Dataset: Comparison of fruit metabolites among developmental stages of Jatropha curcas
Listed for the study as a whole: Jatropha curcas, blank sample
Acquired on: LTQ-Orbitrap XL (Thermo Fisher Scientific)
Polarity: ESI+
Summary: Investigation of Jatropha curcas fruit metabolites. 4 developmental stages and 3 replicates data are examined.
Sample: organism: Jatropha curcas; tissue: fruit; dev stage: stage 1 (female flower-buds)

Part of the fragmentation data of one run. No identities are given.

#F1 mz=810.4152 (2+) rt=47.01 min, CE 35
ions <- data.frame(mz = c(665.9240, 666.6239, 680.1170, 681.1304, 722.3979, 723.1719, 736.3266, 737.0750, 750.3731, 788.0443, 793.2010, 794.0360, 801.3639, 802.0208, 994.4020, 1065.4045, 1066.4064, 1164.4387, 1165.5149, 1166.5986, 1221.4667, 1222.5798),
  intensity = c(136, 100, 798, 128, 115, 102, 740, 1000, 62, 203, 63, 61, 64, 180, 54, 131, 80, 296, 175, 63, 121, 87))

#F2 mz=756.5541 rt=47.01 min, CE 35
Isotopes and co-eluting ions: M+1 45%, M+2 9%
ions <- data.frame(mz = c(478.2125, 496.1567, 496.9682, 500.4901, 501.3810, 545.6004, 575.4137, 643.4515, 644.8237, 645.5487, 654.6028, 695.7092, 697.3464, 719.3815, 720.7123, 736.2753, 737.2027, 738.4037, 739.2796, 740.2032),
  intensity = c(104, 171, 103, 78, 74, 62, 87, 82, 90, 70, 41, 49, 58, 58, 114, 1000, 381, 209, 211, 49))

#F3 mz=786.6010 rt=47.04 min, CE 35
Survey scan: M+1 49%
ions <- data.frame(mz = c(313.9482, 450.3453, 486.0764, 502.4347, 503.4714, 506.5416, 519.3753, 524.2588, 553.2758, 587.5792, 672.4183, 673.5894, 674.4131, 675.3362, 723.7242, 727.3745, 728.3405, 729.5446, 766.4189, 767.3693, 768.4406, 784.7858),
  intensity = c(166, 156, 257, 601, 229, 681, 167, 500, 176, 187, 1000, 498, 182, 153, 181, 394, 149, 190, 419, 717, 317, 154))

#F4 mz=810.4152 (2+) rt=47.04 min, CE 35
ions <- data.frame(mz = c(665.8875, 666.5963, 679.8312, 680.4818, 722.5917, 723.4216, 727.7504, 736.3624, 737.0384, 737.9455, 788.1498, 789.0835, 793.1358, 801.7968, 994.4478, 1065.4490, 1066.4404, 1164.4985, 1165.5541, 1166.4749, 1221.4796, 1222.4341),
  intensity = c(141, 81, 459, 441, 178, 80, 52, 1000, 833, 84, 260, 62, 101, 239, 56, 117, 94, 268, 176, 64, 105, 103))

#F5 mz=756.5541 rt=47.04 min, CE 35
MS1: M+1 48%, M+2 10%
ions <- data.frame(mz = c(478.9495, 496.3663, 500.3325, 501.3772, 518.4261, 525.2141, 573.4568, 643.5148, 645.5904, 684.5571, 695.6970, 697.3004, 719.8828, 735.8231, 736.5308, 737.4877, 738.4566, 739.1453),
  intensity = c(60, 111, 361, 80, 109, 52, 48, 65, 72, 41, 44, 54, 122, 203, 1000, 376, 357, 77))

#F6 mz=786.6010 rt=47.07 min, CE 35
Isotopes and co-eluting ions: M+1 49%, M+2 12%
ions <- data.frame(mz = c(339.1682, 448.9770, 485.4469, 502.3680, 506.5054, 507.5016, 524.2433, 525.5128, 548.0007, 548.8535, 672.4873, 673.2457, 710.5044, 727.3281, 744.5037, 753.0375, 759.3251, 766.2675, 767.2228, 768.2425, 769.6584, 770.6385),
  intensity = c(196, 171, 295, 850, 233, 199, 1000, 314, 219, 293, 663, 250, 179, 196, 390, 212, 405, 264, 530, 629, 463, 280))

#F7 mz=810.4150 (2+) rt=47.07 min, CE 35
ions <- data.frame(mz = c(666.0681, 680.1157, 680.8811, 722.6668, 736.5759, 737.5974, 787.7884, 788.5324, 793.1514, 801.8076, 994.3846, 1065.4288, 1066.5322, 1164.4358, 1165.5190, 1221.4733, 1222.5803),
  intensity = c(115, 481, 59, 140, 1000, 188, 78, 89, 58, 126, 43, 76, 40, 186, 111, 87, 62))

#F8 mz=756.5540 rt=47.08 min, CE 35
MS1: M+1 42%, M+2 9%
ions <- data.frame(mz = c(235.0094, 478.4052, 496.2643, 500.3156, 501.3351, 525.2917, 526.0181, 571.2130, 573.6197, 643.4468, 686.9766, 696.9758, 701.9493, 719.4682, 720.2560, 724.3868, 736.3264, 737.3209, 738.4814, 739.5560, 741.6242, 746.1054),
  intensity = c(49, 144, 236, 145, 67, 63, 46, 70, 46, 74, 58, 146, 50, 71, 73, 69, 1000, 453, 366, 147, 55, 80))

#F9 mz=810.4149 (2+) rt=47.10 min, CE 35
ions <- data.frame(mz = c(308.1718, 666.0986, 680.0688, 681.0274, 722.6011, 727.9523, 736.3947, 737.1382, 787.9629, 788.9613, 793.1485, 794.0900, 801.3876, 802.0162, 994.3860, 1065.4297, 1066.5337, 1164.4716, 1165.4807, 1166.3870, 1221.5469, 1222.5042),
  intensity = c(49, 188, 803, 156, 184, 62, 943, 1000, 202, 57, 128, 56, 76, 153, 72, 116, 77, 324, 192, 73, 155, 67))

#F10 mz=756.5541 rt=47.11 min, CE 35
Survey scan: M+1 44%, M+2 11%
ions <- data.frame(mz = c(248.9543, 275.1936, 413.2157, 478.5011, 479.5535, 487.2291, 495.8498, 496.5295, 500.3441, 502.5354, 524.9207, 549.4398, 642.3155, 643.4633, 645.4219, 696.9468, 713.7082, 734.8975, 736.2776, 737.3295, 738.4974, 739.3142),
  intensity = c(144, 65, 81, 141, 87, 92, 106, 83, 279, 107, 100, 65, 94, 127, 86, 102, 109, 96, 1000, 521, 356, 257))

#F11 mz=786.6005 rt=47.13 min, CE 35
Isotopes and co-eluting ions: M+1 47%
ions <- data.frame(mz = c(373.3156, 485.3589, 501.9090, 502.5507, 506.6039, 524.2776, 525.4021, 549.1569, 556.6912, 603.4976, 672.6049, 675.4494, 727.1950, 728.1668, 731.4186, 737.3164, 743.3261, 749.3969, 766.6291, 767.5430, 768.5288, 771.6904),
  intensity = c(265, 656, 253, 773, 647, 1000, 198, 286, 243, 348, 286, 181, 331, 308, 253, 178, 238, 197, 440, 615, 641, 155))

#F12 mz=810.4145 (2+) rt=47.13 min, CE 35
ions <- data.frame(mz = c(666.1434, 679.7764, 680.5911, 722.3073, 723.1463, 727.9796, 736.2818, 737.0499, 738.0271, 787.8423, 788.5502, 793.3227, 794.1779, 801.7291, 994.4169, 1065.4291, 1066.4707, 1164.4978, 1165.5566, 1166.4745, 1221.4741, 1222.5847),
  intensity = c(245, 451, 479, 106, 134, 79, 824, 1000, 61, 121, 131, 76, 57, 231, 71, 117, 69, 281, 182, 62, 133, 83))

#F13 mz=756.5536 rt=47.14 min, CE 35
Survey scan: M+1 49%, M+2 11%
ions <- data.frame(mz = c(478.4402, 479.6918, 496.3759, 497.5533, 500.3829, 502.5852, 505.2220, 545.3582, 575.3102, 643.4730, 645.4687, 667.2359, 697.4600, 714.9515, 717.5778, 719.3038, 724.5309, 736.2079, 737.3940, 738.2973, 739.0261, 739.7966),
  intensity = c(116, 46, 243, 53, 233, 57, 71, 94, 79, 57, 155, 47, 74, 59, 49, 58, 55, 1000, 477, 268, 251, 50))

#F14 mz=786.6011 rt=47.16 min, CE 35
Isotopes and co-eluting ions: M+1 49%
ions <- data.frame(mz = c(484.2315, 485.1895, 502.4160, 506.2532, 507.5620, 519.2496, 520.5037, 524.2426, 548.0181, 554.1353, 559.5997, 604.5702, 643.2881, 672.8602, 725.2731, 726.9760, 731.3382, 759.6116, 766.4915, 767.7686, 768.4679, 769.4046),
  intensity = c(384, 239, 1000, 696, 327, 343, 312, 662, 308, 385, 275, 271, 246, 346, 387, 250, 322, 344, 559, 373, 246, 292))

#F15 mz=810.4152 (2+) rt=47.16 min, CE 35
ions <- data.frame(mz = c(308.2632, 666.0242, 666.9439, 679.7824, 680.5416, 722.6313, 728.1708, 736.4380, 737.0844, 737.9940, 788.0306, 789.0580, 793.5353, 801.7618, 994.4947, 1065.4541, 1066.4092, 1164.4385, 1165.5315, 1166.4854, 1221.4431, 1222.5240),
  intensity = c(43, 133, 46, 347, 379, 170, 47, 1000, 527, 84, 198, 40, 87, 178, 50, 125, 48, 252, 146, 48, 106, 68))

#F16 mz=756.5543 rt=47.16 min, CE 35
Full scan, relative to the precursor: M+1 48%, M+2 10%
ions <- data.frame(mz = c(478.3278, 488.5421, 495.3159, 496.2372, 497.4676, 500.2987, 524.7397, 545.4886, 554.2848, 558.4796, 643.3860, 645.5378, 659.4205, 677.3176, 695.1577, 714.1583, 719.4791, 720.4429, 736.3931, 737.4127, 738.5421, 739.3723),
  intensity = c(73, 57, 58, 376, 83, 234, 62, 54, 106, 56, 98, 294, 54, 68, 89, 54, 60, 66, 1000, 527, 258, 121))

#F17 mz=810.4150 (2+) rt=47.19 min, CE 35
ions <- data.frame(mz = c(666.1195, 680.0670, 681.0568, 722.6128, 736.5635, 737.4141, 738.0496, 788.0781, 793.3138, 801.8300, 994.4499, 1065.4508, 1066.4895, 1164.4751, 1165.5208, 1221.4318, 1222.5133),
  intensity = c(142, 429, 118, 104, 1000, 145, 48, 145, 49, 132, 44, 90, 55, 194, 94, 74, 53))

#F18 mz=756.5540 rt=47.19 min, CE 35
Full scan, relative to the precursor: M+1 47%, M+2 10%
ions <- data.frame(mz = c(478.2318, 496.2654, 497.3824, 500.3507, 545.5093, 553.3777, 558.8754, 613.3277, 642.5512, 645.4370, 667.3281, 697.1810, 713.0742, 719.2690, 736.3557, 737.4037, 738.2359, 739.3243),
  intensity = c(89, 219, 53, 110, 55, 155, 77, 54, 46, 149, 43, 45, 57, 42, 1000, 268, 138, 136))

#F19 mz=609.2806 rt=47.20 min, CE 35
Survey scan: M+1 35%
ions <- data.frame(mz = c(195.0399, 196.1760, 236.1856, 365.2634, 366.2750, 368.2424, 369.2214, 397.3669, 398.2807, 436.2018, 437.2972, 448.2403, 449.1772, 577.2563, 578.2521, 592.2586),
  intensity = c(182, 50, 86, 76, 145, 97, 73, 772, 894, 106, 133, 768, 1000, 74, 372, 43))

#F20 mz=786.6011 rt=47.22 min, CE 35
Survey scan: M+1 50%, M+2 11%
ions <- data.frame(mz = c(447.2897, 484.3696, 485.3365, 502.3032, 506.5229, 514.7313, 519.3075, 524.4348, 554.0342, 603.2306, 672.4992, 673.5778, 682.1543, 725.0764, 727.3333, 731.0151, 739.3620, 742.4418, 767.2770, 768.2622, 770.3798, 771.3235),
  intensity = c(101, 170, 244, 458, 168, 112, 138, 426, 111, 161, 798, 180, 100, 112, 333, 160, 105, 109, 1000, 147, 133, 207))

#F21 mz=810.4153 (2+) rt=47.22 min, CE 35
ions <- data.frame(mz = c(666.0809, 667.0777, 680.0722, 681.0209, 722.6867, 723.7310, 727.7330, 736.3990, 737.0745, 737.9607, 788.0922, 789.0591, 793.4486, 801.8133, 994.4379, 1065.4078, 1066.4473, 1164.4438, 1165.4727, 1166.5170, 1221.5837, 1222.6031),
  intensity = c(224, 57, 857, 183, 212, 54, 52, 1000, 930, 69, 242, 72, 98, 262, 54, 142, 71, 302, 201, 63, 138, 85))

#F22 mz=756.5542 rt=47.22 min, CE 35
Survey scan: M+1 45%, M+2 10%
ions <- data.frame(mz = c(249.0752, 478.4156, 487.2405, 496.3214, 497.5297, 500.2966, 545.4708, 548.1784, 563.6453, 574.5557, 627.8362, 643.8280, 644.5588, 645.6115, 667.3188, 720.1390, 727.2474, 736.2735, 737.3792, 738.5482, 739.4255, 741.2656),
  intensity = c(154, 148, 163, 474, 128, 592, 119, 160, 117, 123, 160, 169, 118, 148, 146, 128, 194, 1000, 397, 248, 122, 115))

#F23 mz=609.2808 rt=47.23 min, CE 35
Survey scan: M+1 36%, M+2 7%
ions <- data.frame(mz = c(174.1857, 195.0997, 196.1637, 236.1475, 365.2055, 366.3055, 368.2463, 369.1558, 397.2349, 398.2291, 436.1855, 437.1844, 448.2434, 449.2562, 577.2587, 578.2662, 592.4101),
  intensity = c(45, 196, 68, 82, 84, 125, 83, 104, 646, 995, 107, 140, 772, 1000, 75, 327, 45))

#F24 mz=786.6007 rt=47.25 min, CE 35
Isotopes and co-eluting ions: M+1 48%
ions <- data.frame(mz = c(484.1678, 502.4291, 503.3636, 506.4823, 520.1635, 524.2980, 532.4376, 534.1658, 547.9841, 553.6441, 554.3696, 560.6334, 568.7883, 603.1827, 672.5215, 673.2274, 751.4693, 759.4991, 766.6330, 767.5051, 768.3727, 769.4534),
  intensity = c(184, 1000, 189, 553, 199, 837, 137, 164, 180, 350, 139, 153, 208, 167, 504, 196, 161, 168, 216, 137, 192, 228))

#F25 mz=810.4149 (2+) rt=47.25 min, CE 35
ions <- data.frame(mz = c(665.9081, 666.6991, 679.7999, 680.5803, 722.6281, 727.8466, 736.5616, 737.5073, 788.0217, 793.0845, 801.7894, 994.3370, 1065.4160, 1066.4589, 1164.4766, 1165.4630, 1221.4950, 1222.5732),
  intensity = c(87, 69, 310, 350, 116, 56, 1000, 222, 151, 62, 153, 44, 82, 44, 188, 119, 89, 57))

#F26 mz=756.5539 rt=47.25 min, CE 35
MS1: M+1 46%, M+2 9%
ions <- data.frame(mz = c(252.8867, 444.1044, 478.2523, 479.1970, 496.3499, 500.2786, 501.3041, 527.3181, 543.3693, 558.9810, 563.3441, 643.5768, 644.3926, 645.6300, 650.6934, 667.3895, 693.8771, 735.7182, 736.4265, 737.3641, 738.4357, 739.5114),
  intensity = c(61, 42, 91, 57, 225, 226, 131, 78, 45, 49, 41, 179, 57, 82, 85, 127, 75, 98, 1000, 450, 417, 134))

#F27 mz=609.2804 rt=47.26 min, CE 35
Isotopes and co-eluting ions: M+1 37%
ions <- data.frame(mz = c(174.1925, 195.0705, 196.0368, 236.1656, 365.2042, 366.2460, 368.2563, 369.1935, 397.2215, 398.2961, 435.3107, 436.1790, 437.2518, 448.2663, 449.2607, 577.3170, 578.3225, 592.3465),
  intensity = c(46, 213, 54, 100, 117, 125, 123, 97, 787, 948, 43, 159, 114, 1000, 951, 132, 320, 56))

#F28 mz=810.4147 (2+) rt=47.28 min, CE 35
ions <- data.frame(mz = c(665.8677, 666.5744, 679.8580, 680.4669, 681.4891, 722.6135, 727.7438, 736.3029, 737.0928, 788.0695, 789.0657, 793.1942, 794.1653, 801.8984, 994.3891, 1065.4226, 1066.5181, 1164.5009, 1165.4956, 1166.5337, 1221.5076, 1222.4840),
  intensity = c(135, 113, 412, 469, 46, 186, 64, 872, 1000, 226, 68, 110, 74, 227, 59, 110, 80, 281, 189, 63, 129, 71))

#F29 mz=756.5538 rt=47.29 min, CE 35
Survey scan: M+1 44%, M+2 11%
ions <- data.frame(mz = c(419.1912, 478.3624, 479.3854, 496.4804, 500.3846, 518.2704, 525.0389, 531.0073, 558.9666, 573.5318, 577.1541, 643.5347, 645.4407, 650.4852, 659.2072, 667.3880, 721.0380, 732.8640, 736.3359, 737.5145, 738.4041, 739.4397),
  intensity = c(70, 203, 102, 292, 155, 93, 64, 119, 125, 159, 83, 107, 86, 118, 68, 148, 98, 67, 1000, 498, 255, 386))

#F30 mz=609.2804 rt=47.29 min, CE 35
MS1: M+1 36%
ions <- data.frame(mz = c(195.0667, 196.1540, 236.0616, 237.0984, 365.2274, 366.2643, 368.2087, 369.2067, 397.2051, 398.2547, 436.1274, 437.1689, 448.2365, 449.2492, 577.4257, 578.2740, 592.2713),
  intensity = c(184, 57, 69, 42, 99, 142, 89, 100, 706, 1000, 106, 144, 802, 952, 79, 347, 43))

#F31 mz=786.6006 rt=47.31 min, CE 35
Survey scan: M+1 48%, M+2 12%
ions <- data.frame(mz = c(436.9625, 464.2973, 475.2125, 484.2233, 485.1307, 486.4574, 502.3958, 507.3013, 520.2588, 524.4629, 559.0362, 603.4053, 631.8840, 643.3156, 644.4377, 654.1200, 673.3378, 674.3687, 722.7632, 728.3105, 766.7237, 768.1143),
  intensity = c(175, 218, 127, 251, 293, 192, 1000, 135, 174, 810, 204, 118, 161, 259, 216, 125, 412, 121, 132, 177, 179, 446))

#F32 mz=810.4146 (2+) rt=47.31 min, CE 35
ions <- data.frame(mz = c(666.1722, 679.8986, 680.6528, 722.3642, 723.1118, 736.5914, 737.5916, 788.0091, 788.9517, 793.1968, 801.7526, 1065.3848, 1066.4402, 1164.4689, 1165.4856, 1166.4926, 1221.5518, 1222.5955),
  intensity = c(143, 284, 296, 79, 79, 1000, 195, 151, 45, 62, 124, 68, 48, 195, 112, 43, 67, 48))

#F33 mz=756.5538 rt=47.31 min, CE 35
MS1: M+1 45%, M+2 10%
ions <- data.frame(mz = c(496.2075, 500.3109, 518.1757, 525.2786, 553.5035, 557.7462, 607.5314, 611.5084, 613.3405, 627.7827, 642.5443, 643.5281, 645.5253, 650.2142, 667.5779, 695.4236, 721.6808, 724.1946, 736.2615, 737.3701, 738.6243, 739.3987),
  intensity = c(311, 236, 66, 93, 76, 85, 70, 60, 82, 114, 112, 122, 146, 74, 171, 78, 96, 68, 1000, 938, 302, 124))

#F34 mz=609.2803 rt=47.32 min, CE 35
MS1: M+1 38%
ions <- data.frame(mz = c(195.1216, 196.1467, 236.2122, 365.1834, 366.2651, 368.2051, 369.2585, 397.1837, 398.2213, 435.3997, 436.2291, 437.1837, 448.2063, 449.2462, 577.4700, 578.3704, 592.2789),
  intensity = c(198, 68, 71, 90, 149, 67, 105, 628, 1000, 47, 99, 134, 733, 995, 89, 319, 42))

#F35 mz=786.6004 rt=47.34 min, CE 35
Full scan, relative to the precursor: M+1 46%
ions <- data.frame(mz = c(446.3904, 485.0757, 502.2266, 503.7021, 506.5228, 519.2798, 520.2806, 524.3904, 525.2805, 559.4891, 603.6419, 604.5609, 619.0839, 623.5986, 624.2935, 657.4097, 672.5778, 673.4517, 731.4606, 737.3201, 766.2520, 767.4578),
  intensity = c(167, 318, 737, 256, 457, 163, 310, 1000, 356, 290, 475, 184, 264, 205, 205, 188, 184, 334, 215, 184, 258, 458))

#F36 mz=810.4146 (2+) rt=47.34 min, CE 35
ions <- data.frame(mz = c(665.8422, 666.5043, 680.0800, 681.0366, 722.4160, 723.1446, 727.7040, 736.5557, 737.5186, 788.0645, 789.1321, 793.2448, 801.4578, 802.0738, 994.3115, 1065.4241, 1066.4220, 1164.4674, 1165.4752, 1166.4817, 1221.5596, 1222.5449),
  intensity = c(68, 78, 513, 99, 85, 93, 50, 1000, 208, 156, 40, 73, 46, 132, 42, 66, 54, 199, 137, 41, 89, 49))

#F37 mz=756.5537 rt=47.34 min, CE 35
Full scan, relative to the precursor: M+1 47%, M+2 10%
ions <- data.frame(mz = c(307.1446, 333.2844, 445.4708, 478.2595, 496.3959, 498.7847, 500.2316, 509.6101, 525.1666, 559.3547, 583.5782, 643.3268, 644.6292, 645.4969, 667.4496, 697.5416, 711.7625, 720.8824, 736.4459, 737.3425, 738.2532, 739.4762),
  intensity = c(51, 59, 65, 205, 184, 54, 241, 58, 79, 81, 56, 83, 161, 68, 53, 50, 45, 125, 1000, 144, 159, 179))

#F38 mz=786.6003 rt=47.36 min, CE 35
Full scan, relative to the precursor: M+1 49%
ions <- data.frame(mz = c(403.9180, 485.2247, 502.3929, 503.4623, 506.4655, 524.2586, 525.2786, 547.1528, 556.3067, 570.3799, 604.1575, 618.6709, 672.7137, 673.5202, 723.3495, 726.7742, 727.5306, 731.3670, 738.4046, 767.5938, 768.6622, 769.5153),
  intensity = c(141, 385, 642, 340, 550, 1000, 257, 135, 165, 238, 201, 208, 837, 257, 155, 171, 358, 173, 165, 387, 421, 141))

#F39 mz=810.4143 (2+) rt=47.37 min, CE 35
ions <- data.frame(mz = c(666.0356, 667.1339, 680.0698, 681.0536, 722.5577, 723.5020, 727.6436, 736.4019, 737.0352, 737.9666, 787.8701, 788.5679, 793.5781, 801.3929, 802.0176, 994.4637, 1065.4116, 1164.4171, 1165.4994, 1166.5544, 1221.4526, 1222.5504),
  intensity = c(250, 56, 855, 183, 257, 59, 59, 1000, 920, 99, 164, 183, 90, 52, 211, 73, 168, 329, 206, 65, 119, 95))

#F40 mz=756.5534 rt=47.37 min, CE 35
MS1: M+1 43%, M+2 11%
ions <- data.frame(mz = c(330.2152, 478.4727, 496.5381, 500.2595, 518.6930, 545.5009, 573.5397, 589.4477, 612.8862, 643.5248, 645.0259, 645.7425, 650.2706, 711.1738, 721.2681, 724.1951, 736.2859, 737.5123, 738.4924, 739.2805),
  intensity = c(91, 146, 156, 202, 66, 61, 84, 43, 140, 152, 107, 88, 72, 41, 87, 86, 1000, 476, 231, 129))

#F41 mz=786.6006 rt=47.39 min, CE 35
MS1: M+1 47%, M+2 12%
ions <- data.frame(mz = c(484.0743, 485.1974, 487.4407, 502.3698, 503.2210, 506.3896, 519.3502, 520.3372, 524.2150, 525.3470, 603.4998, 643.4023, 672.5576, 673.6837, 675.4528, 710.3448, 723.6406, 727.2275, 728.6155, 767.5833, 768.2811, 769.2763),
  intensity = c(542, 304, 304, 956, 482, 573, 443, 322, 1000, 725, 397, 403, 440, 405, 361, 503, 285, 344, 248, 323, 933, 254))

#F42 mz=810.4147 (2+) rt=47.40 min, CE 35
ions <- data.frame(mz = c(665.8458, 666.5577, 679.9564, 680.6266, 722.6289, 727.6799, 736.3876, 737.0621, 737.9839, 750.2745, 788.2972, 793.0988, 794.0209, 801.7673, 994.3847, 1065.4388, 1066.4100, 1164.4929, 1165.5046, 1166.5040, 1221.5380, 1222.4833),
  intensity = c(138, 131, 523, 365, 181, 54, 1000, 849, 69, 54, 291, 102, 73, 194, 81, 120, 78, 305, 185, 51, 120, 84))

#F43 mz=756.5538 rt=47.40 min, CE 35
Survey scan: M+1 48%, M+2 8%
ions <- data.frame(mz = c(273.2206, 411.0485, 478.3016, 487.1025, 496.3895, 500.3779, 501.4033, 571.8189, 573.6816, 589.0576, 603.5064, 643.5226, 645.4521, 667.3670, 697.3581, 700.2800, 720.6637, 735.7801, 736.3919, 737.3820, 738.6530, 739.5378),
  intensity = c(70, 103, 156, 83, 189, 241, 139, 67, 88, 75, 82, 119, 64, 66, 62, 68, 65, 200, 1000, 537, 274, 114))

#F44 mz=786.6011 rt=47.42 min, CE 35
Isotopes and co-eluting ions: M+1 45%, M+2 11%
ions <- data.frame(mz = c(303.0315, 485.3467, 502.3531, 503.3237, 506.4623, 507.4434, 519.4789, 521.2282, 524.4108, 525.7014, 548.1749, 554.0382, 570.4933, 603.7135, 645.3322, 672.4999, 674.4133, 728.4095, 731.3811, 766.3529, 767.3737, 768.3806),
  intensity = c(132, 360, 255, 243, 384, 181, 159, 149, 1000, 319, 309, 218, 156, 300, 157, 250, 148, 146, 132, 190, 476, 183))

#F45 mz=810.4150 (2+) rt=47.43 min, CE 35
ions <- data.frame(mz = c(666.0980, 680.0755, 681.1273, 722.6039, 736.5780, 737.6196, 787.8163, 788.5882, 793.3760, 801.7910, 1065.3174, 1066.4944, 1164.4929, 1165.4558, 1166.5464, 1221.5398, 1222.5083),
  intensity = c(114, 511, 93, 113, 1000, 172, 85, 86, 54, 136, 66, 48, 187, 120, 46, 64, 50))

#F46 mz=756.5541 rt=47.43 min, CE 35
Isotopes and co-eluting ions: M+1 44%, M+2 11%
ions <- data.frame(mz = c(478.5657, 496.3788, 500.4861, 501.4855, 513.4761, 543.1935, 553.5074, 559.3960, 573.6153, 609.2938, 643.2586, 644.8687, 645.7404, 696.1057, 697.6182, 711.2758, 712.3746, 721.3336, 736.3222, 737.4179, 738.3937, 739.4648),
  intensity = c(82, 248, 175, 61, 50, 49, 87, 67, 112, 108, 95, 120, 44, 66, 56, 49, 68, 105, 1000, 189, 224, 72))

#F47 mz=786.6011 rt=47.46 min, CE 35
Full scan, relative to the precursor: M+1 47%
ions <- data.frame(mz = c(304.7291, 447.3711, 448.3065, 483.2613, 484.2114, 502.3617, 503.3546, 506.2943, 507.1523, 524.4382, 525.4177, 583.4070, 603.5708, 644.7304, 645.3593, 675.5101, 728.4396, 731.5486, 737.1806, 767.2570, 768.2158, 769.4968),
  intensity = c(233, 180, 268, 147, 243, 1000, 181, 313, 233, 690, 194, 228, 181, 274, 166, 138, 166, 278, 172, 352, 139, 202))

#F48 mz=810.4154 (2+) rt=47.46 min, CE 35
ions <- data.frame(mz = c(308.2617, 666.0936, 667.1568, 680.1624, 722.6409, 723.6126, 727.8091, 736.3498, 736.9557, 737.5660, 788.1695, 789.0001, 793.5131, 801.8616, 994.3845, 1065.4360, 1066.4298, 1164.4630, 1165.5154, 1166.5239, 1221.4606, 1222.4868),
  intensity = c(50, 197, 49, 991, 244, 58, 61, 1000, 673, 299, 274, 59, 112, 252, 66, 132, 107, 333, 167, 68, 103, 89))

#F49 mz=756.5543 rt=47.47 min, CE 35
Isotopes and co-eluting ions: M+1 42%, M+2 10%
ions <- data.frame(mz = c(299.2450, 478.4330, 496.2117, 497.1198, 500.3717, 501.5427, 543.3237, 558.8646, 573.5847, 613.3964, 629.3688, 642.3928, 643.3073, 644.2551, 702.5020, 719.2499, 721.7728, 724.6969, 736.2880, 737.3591, 738.3292, 739.2987),
  intensity = c(88, 244, 53, 52, 312, 73, 58, 91, 68, 59, 68, 56, 140, 83, 60, 51, 61, 64, 1000, 475, 100, 80))

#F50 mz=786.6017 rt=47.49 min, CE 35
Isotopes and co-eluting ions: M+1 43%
ions <- data.frame(mz = c(319.1296, 485.0843, 502.2991, 503.5201, 506.4496, 519.6053, 524.2959, 524.9177, 553.7005, 569.5287, 603.6549, 609.2175, 643.4844, 672.5263, 673.4630, 674.4265, 739.2011, 743.2354, 759.4990, 767.4998, 768.5778, 769.4441),
  intensity = c(241, 585, 1000, 492, 321, 239, 692, 257, 194, 297, 225, 191, 372, 312, 431, 263, 194, 182, 279, 729, 366, 302))

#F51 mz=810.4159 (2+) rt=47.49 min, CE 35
ions <- data.frame(mz = c(665.8160, 666.5986, 680.0880, 681.1261, 722.6386, 723.5432, 736.5566, 737.5307, 787.7917, 788.6188, 793.2186, 801.9252, 1065.5055, 1066.5808, 1164.4783, 1165.5562, 1221.5695, 1222.5708),
  intensity = c(89, 78, 579, 100, 112, 45, 1000, 195, 75, 96, 88, 154, 76, 40, 206, 106, 81, 51))

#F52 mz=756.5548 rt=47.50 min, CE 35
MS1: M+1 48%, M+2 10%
ions <- data.frame(mz = c(478.4240, 496.2562, 497.3652, 500.3928, 501.2502, 505.4202, 577.3428, 612.3232, 639.4722, 643.1130, 643.9743, 644.7609, 645.6864, 713.5853, 719.6203, 724.6364, 727.7289, 735.8164, 736.4501, 737.3107, 738.6750, 739.5522),
  intensity = c(285, 269, 119, 311, 70, 49, 47, 47, 51, 161, 48, 65, 203, 85, 51, 71, 74, 271, 1000, 422, 199, 124))

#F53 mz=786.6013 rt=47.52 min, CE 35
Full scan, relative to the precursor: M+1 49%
ions <- data.frame(mz = c(484.0507, 486.1691, 502.3823, 503.3281, 506.4186, 507.5783, 519.0612, 520.3745, 524.0963, 525.2787, 548.4609, 570.4806, 643.2559, 672.5300, 673.7606, 675.3459, 731.5969, 759.6213, 767.4725, 768.2848, 769.5921, 773.9467),
  intensity = c(143, 146, 1000, 305, 498, 290, 231, 212, 712, 339, 350, 156, 214, 380, 284, 273, 343, 234, 371, 451, 258, 162))

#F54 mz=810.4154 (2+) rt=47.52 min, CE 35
ions <- data.frame(mz = c(666.1087, 667.0988, 680.0870, 681.0613, 722.3061, 723.1164, 727.7023, 736.3383, 737.1597, 788.1170, 793.0552, 793.9385, 801.7253, 802.4635, 994.3564, 1065.4557, 1066.5613, 1164.4598, 1165.4883, 1166.4877, 1221.3896, 1222.5507),
  intensity = c(196, 50, 704, 159, 137, 106, 52, 1000, 947, 237, 74, 57, 171, 64, 79, 139, 86, 297, 157, 54, 102, 76))

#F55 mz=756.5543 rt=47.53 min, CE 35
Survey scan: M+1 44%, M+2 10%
ions <- data.frame(mz = c(409.1740, 478.4376, 496.5422, 500.3034, 505.2820, 551.4589, 553.8884, 558.2940, 559.3953, 573.7368, 643.4664, 644.5651, 645.6107, 653.1970, 697.2654, 702.9259, 736.3698, 737.3539, 738.1854, 739.1531),
  intensity = c(88, 95, 73, 240, 52, 90, 76, 68, 81, 67, 166, 76, 74, 57, 68, 47, 1000, 323, 89, 214))

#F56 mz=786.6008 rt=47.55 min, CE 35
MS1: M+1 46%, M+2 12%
ions <- data.frame(mz = c(485.4222, 502.4651, 506.2975, 524.1797, 525.5688, 538.3171, 559.0620, 570.4122, 642.6733, 643.6099, 645.3830, 672.6419, 675.4493, 731.4007, 736.6492, 743.5588, 758.7839, 759.6906, 766.4600, 767.3868, 768.3211, 769.2632),
  intensity = c(245, 906, 318, 1000, 230, 295, 356, 254, 226, 196, 270, 767, 253, 202, 389, 252, 378, 449, 532, 676, 583, 236))

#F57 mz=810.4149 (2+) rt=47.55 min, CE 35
ions <- data.frame(mz = c(666.0708, 680.0836, 681.0889, 722.6500, 736.5642, 737.5137, 787.7120, 788.5503, 793.4655, 801.7159, 994.4526, 1065.4266, 1066.5134, 1164.4686, 1165.4683, 1166.5154, 1221.4734, 1222.5192),
  intensity = c(149, 531, 81, 123, 1000, 234, 77, 122, 50, 152, 52, 89, 46, 214, 116, 45, 84, 55))

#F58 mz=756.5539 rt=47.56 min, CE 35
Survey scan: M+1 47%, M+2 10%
ions <- data.frame(mz = c(478.5339, 496.3614, 500.4448, 501.4550, 545.5322, 642.8503, 650.2228, 725.3841, 736.3328, 737.3818, 738.5258, 739.6257, 740.6594),
  intensity = c(63, 177, 192, 79, 41, 64, 56, 45, 1000, 305, 197, 76, 49))

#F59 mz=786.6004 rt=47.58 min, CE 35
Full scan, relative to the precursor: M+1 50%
ions <- data.frame(mz = c(448.4683, 485.1475, 486.2808, 501.7464, 502.3613, 503.4048, 506.3777, 507.2799, 522.3297, 524.3185, 525.2853, 570.9310, 571.7482, 603.5995, 643.7026, 672.6196, 731.0974, 765.8146, 766.7218, 767.4942, 768.3442, 769.8012),
  intensity = c(156, 201, 168, 197, 1000, 130, 641, 231, 149, 406, 191, 625, 142, 308, 245, 125, 126, 257, 143, 318, 558, 256))

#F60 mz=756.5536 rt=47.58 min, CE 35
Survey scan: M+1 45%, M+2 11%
ions <- data.frame(mz = c(248.9205, 373.3824, 420.3636, 478.1429, 478.7692, 496.2964, 497.3907, 500.2891, 525.1116, 558.8914, 583.3721, 625.1579, 628.0347, 633.0750, 644.8298, 645.5700, 655.4219, 671.1556, 736.4012, 737.5073, 738.5217, 741.5226),
  intensity = c(86, 68, 68, 143, 125, 379, 108, 527, 119, 143, 90, 75, 67, 64, 153, 200, 93, 84, 1000, 464, 292, 63))

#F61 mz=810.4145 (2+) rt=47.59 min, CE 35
ions <- data.frame(mz = c(665.8091, 666.5600, 679.8487, 680.5428, 722.3921, 723.1157, 727.7153, 736.3419, 736.9464, 737.6028, 787.8215, 788.5820, 793.5384, 801.7885, 994.3247, 1065.3506, 1066.4086, 1164.4264, 1165.4556, 1166.5085, 1221.5153, 1222.5044),
  intensity = c(96, 113, 469, 385, 110, 118, 59, 1000, 605, 292, 148, 131, 109, 199, 57, 119, 86, 306, 203, 77, 97, 94))

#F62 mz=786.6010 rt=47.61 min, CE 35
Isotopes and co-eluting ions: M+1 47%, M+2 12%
ions <- data.frame(mz = c(485.2183, 502.3034, 503.1840, 506.5715, 520.3871, 524.2911, 553.6725, 571.2126, 577.3647, 603.9761, 644.7318, 672.6143, 673.5153, 723.1474, 727.2444, 728.3246, 738.0630, 743.4612, 756.0809, 767.2785, 768.4063, 769.5709),
  intensity = c(148, 1000, 217, 522, 181, 894, 178, 181, 155, 191, 153, 438, 328, 134, 424, 150, 148, 164, 145, 373, 331, 260))

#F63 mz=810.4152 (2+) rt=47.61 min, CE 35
ions <- data.frame(mz = c(666.1099, 679.7701, 680.5665, 681.6442, 722.3541, 723.0391, 736.5818, 737.4885, 788.0523, 793.1340, 793.9978, 801.7291, 994.4512, 1065.4519, 1066.4729, 1164.4025, 1165.4642, 1221.4888, 1222.5117),
  intensity = c(108, 264, 302, 41, 63, 98, 1000, 208, 153, 60, 45, 139, 47, 83, 49, 181, 117, 70, 47))
